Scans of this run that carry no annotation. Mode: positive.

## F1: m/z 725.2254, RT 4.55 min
x: [163.000, 208.097, 331.078, 401.116, 461.103, 493.062, 493.131, 531.144, 563.173, 725.220]
relInt: [4, 5, 5, 8, 13, 3, 65, 10, 44, 100]

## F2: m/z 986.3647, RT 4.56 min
x: [165.055, 232.097, 250.107, 264.123, 384.142, 416.169, 448.197, 792.275, 824.308, 986.363]
relInt: [11, 9, 55, 12, 14, 19, 11, 13, 25, 100]

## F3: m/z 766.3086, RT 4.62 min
x: [167.071, 232.097, 250.107, 264.122, 282.134, 384.143, 416.170, 448.197, 600.245, 766.305]
relInt: [12, 22, 100, 30, 6, 23, 21, 16, 6, 93]

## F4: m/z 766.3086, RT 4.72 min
x: [167.070, 232.097, 250.107, 264.123, 282.133, 384.145, 416.169, 448.194, 600.242, 766.303]
relInt: [9, 17, 100, 37, 6, 24, 22, 16, 8, 88]

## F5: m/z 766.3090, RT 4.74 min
x: [107.049, 167.070, 232.098, 250.107, 264.123, 384.144, 416.169, 448.197, 600.247, 766.304]
relInt: [7, 12, 16, 99, 32, 20, 25, 15, 4, 100]

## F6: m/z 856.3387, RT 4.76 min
x: [165.054, 232.096, 250.107, 264.122, 384.145, 416.169, 448.197, 796.313, 824.310, 856.328]
relInt: [19, 19, 100, 25, 19, 21, 19, 11, 85, 14]

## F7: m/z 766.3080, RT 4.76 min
x: [107.049, 167.070, 232.097, 250.107, 264.122, 282.134, 384.143, 416.167, 448.198, 766.305]
relInt: [4, 11, 16, 100, 30, 5, 24, 21, 18, 88]

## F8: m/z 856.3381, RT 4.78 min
x: [151.039, 165.055, 225.075, 232.096, 250.107, 264.122, 384.145, 416.170, 448.196, 824.312]
relInt: [17, 39, 21, 19, 100, 28, 21, 22, 19, 96]

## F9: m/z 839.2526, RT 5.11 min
x: [165.054, 229.085, 351.933, 375.116, 375.708, 474.345, 573.178, 583.157, 687.081, 783.758]
relInt: [100, 9, 9, 9, 7, 7, 11, 9, 8, 8]

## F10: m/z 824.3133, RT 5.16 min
x: [225.075, 232.096, 250.107, 264.122, 384.144, 416.169, 448.198, 745.614, 792.282, 824.310]
relInt: [17, 20, 100, 30, 27, 30, 11, 14, 10, 90]

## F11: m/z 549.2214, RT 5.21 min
x: [135.044, 146.060, 164.070, 167.070, 188.070, 196.096, 309.116, 330.132, 362.159, 549.224]
relInt: [4, 12, 4, 4, 42, 9, 4, 4, 100, 36]

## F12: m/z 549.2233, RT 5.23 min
x: [135.044, 146.060, 167.070, 188.070, 196.097, 265.126, 308.112, 309.115, 362.159, 383.190]
relInt: [4, 11, 8, 39, 5, 5, 37, 43, 100, 5]

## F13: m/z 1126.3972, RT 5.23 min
x: [165.055, 269.082, 283.096, 287.090, 301.107, 319.117, 483.161, 511.158, 525.174, 543.186]
relInt: [22, 11, 32, 11, 100, 34, 11, 23, 33, 11]

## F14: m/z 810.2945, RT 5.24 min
x: [193.110, 236.091, 250.107, 268.118, 471.151, 472.160, 503.180, 504.187, 778.292, 810.296]
relInt: [16, 19, 40, 100, 9, 33, 15, 10, 13, 37]

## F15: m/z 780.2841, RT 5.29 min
x: [167.070, 193.109, 236.091, 250.107, 268.117, 404.170, 462.172, 472.158, 503.175, 780.285]
relInt: [9, 16, 11, 21, 100, 20, 15, 22, 14, 38]

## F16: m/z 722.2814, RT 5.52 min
x: [96.112, 213.238, 225.072, 236.091, 250.106, 268.118, 270.125, 271.096, 465.505, 722.280]
relInt: [5, 6, 6, 14, 7, 14, 5, 12, 7, 100]

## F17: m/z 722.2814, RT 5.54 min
x: [59.086, 210.906, 236.090, 268.117, 404.170, 407.091, 722.279]
relInt: [5, 6, 12, 20, 6, 6, 100]

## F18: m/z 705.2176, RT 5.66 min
x: [165.054, 229.086, 243.065, 257.080, 275.091, 407.111, 413.124, 439.138, 631.177, 663.209]
relInt: [76, 27, 14, 100, 22, 26, 8, 23, 13, 6]

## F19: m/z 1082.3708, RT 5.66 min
x: [165.054, 257.080, 275.091, 407.112, 439.138, 449.122, 467.134, 481.147, 631.180, 705.216]
relInt: [73, 100, 30, 34, 29, 17, 18, 29, 12, 9]

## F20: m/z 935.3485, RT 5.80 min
x: [137.059, 165.054, 279.085, 337.360, 337.393, 435.161, 463.156, 477.172, 495.183, 717.319]
relInt: [27, 12, 6, 9, 7, 10, 89, 12, 100, 6]

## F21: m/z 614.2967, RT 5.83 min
x: [61.891, 70.026, 82.991, 121.065, 204.064, 222.077, 249.928, 342.133, 545.687, 614.296]
relInt: [3, 3, 3, 12, 4, 10, 3, 24, 4, 100]

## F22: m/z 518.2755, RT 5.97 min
x: [58.985, 63.022, 99.963, 148.053, 178.873, 278.138, 352.210, 518.274]
relInt: [3, 3, 4, 4, 4, 17, 15, 100]

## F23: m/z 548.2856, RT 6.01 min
x: [153.055, 165.055, 208.097, 222.113, 248.091, 266.102, 322.164, 337.407, 340.173, 548.285]
relInt: [15, 7, 7, 7, 9, 70, 8, 12, 8, 100]

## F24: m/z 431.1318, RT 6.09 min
x: [72.054, 99.913, 213.839, 265.067, 270.340, 337.402, 399.104, 431.131]
relInt: [4, 4, 4, 11, 4, 11, 16, 100]

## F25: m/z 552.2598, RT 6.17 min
x: [167.071, 268.133, 312.122, 337.382, 337.417, 377.810, 386.196, 478.181, 520.232, 552.258]
relInt: [6, 8, 24, 4, 7, 3, 20, 8, 3, 100]

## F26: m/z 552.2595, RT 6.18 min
x: [167.070, 268.131, 312.123, 386.195, 478.186, 552.258]
relInt: [5, 4, 14, 14, 7, 100]

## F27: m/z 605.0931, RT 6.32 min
x: [153.018, 273.039, 285.041, 301.034, 302.041, 303.049, 315.049, 315.086, 337.378, 337.420]
relInt: [32, 85, 6, 6, 5, 17, 100, 6, 8, 6]

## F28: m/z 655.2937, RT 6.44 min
x: [125.021, 195.026, 219.100, 247.059, 289.106, 321.130, 321.166, 337.358, 337.401, 339.141]
relInt: [6, 29, 5, 5, 3, 100, 5, 6, 10, 29]

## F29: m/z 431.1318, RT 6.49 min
x: [116.864, 128.020, 265.068, 431.130]
relInt: [3, 3, 12, 100]

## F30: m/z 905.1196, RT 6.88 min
x: [153.018, 273.039, 301.034, 302.041, 303.015, 303.049, 315.050, 587.086, 745.693, 745.805]
relInt: [100, 44, 7, 5, 5, 73, 24, 4, 4, 3]

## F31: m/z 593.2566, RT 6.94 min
x: [185.115, 186.944, 213.110, 237.073, 399.103, 403.136, 409.187, 431.130, 565.852, 593.256]
relInt: [5, 2, 6, 3, 3, 20, 2, 18, 2, 100]

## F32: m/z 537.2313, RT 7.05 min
x: [321.130, 337.412, 417.151, 431.131, 435.161, 445.145, 463.156, 519.218, 525.934, 537.228]
relInt: [6, 19, 9, 12, 17, 15, 100, 38, 5, 44]

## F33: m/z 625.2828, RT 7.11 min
x: [185.115, 431.131, 435.162, 445.144, 463.156, 480.520, 508.049, 543.570, 607.273, 625.285]
relInt: [6, 19, 9, 10, 100, 5, 6, 5, 13, 54]

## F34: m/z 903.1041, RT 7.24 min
x: [153.018, 273.039, 285.039, 301.033, 302.041, 303.050, 313.034, 585.066, 603.073, 613.062]
relInt: [68, 100, 12, 28, 40, 25, 62, 26, 16, 19]

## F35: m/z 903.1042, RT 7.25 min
x: [153.018, 273.039, 285.039, 301.034, 302.042, 303.049, 313.034, 585.063, 603.078, 613.060]
relInt: [70, 100, 10, 29, 34, 26, 69, 28, 12, 14]

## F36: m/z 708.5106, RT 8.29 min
x: [57.070, 383.140, 439.203, 495.265, 528.423, 551.328, 607.390, 663.452, 663.568]
relInt: [2, 1, 13, 100, 2, 100, 84, 49, 1]

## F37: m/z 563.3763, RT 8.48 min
x: [146.162, 172.191, 177.088, 185.011, 193.120, 207.098, 223.130, 253.140, 283.153, 329.195]
relInt: [4, 4, 100, 4, 9, 84, 53, 64, 15, 13]

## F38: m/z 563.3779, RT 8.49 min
x: [177.088, 193.120, 207.098, 223.131, 253.140, 283.151, 329.192, 337.380, 369.222, 445.361]
relInt: [100, 11, 98, 46, 73, 23, 13, 17, 9, 7]

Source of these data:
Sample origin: Olea europaea
MS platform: Orbitrap Fusion
Sample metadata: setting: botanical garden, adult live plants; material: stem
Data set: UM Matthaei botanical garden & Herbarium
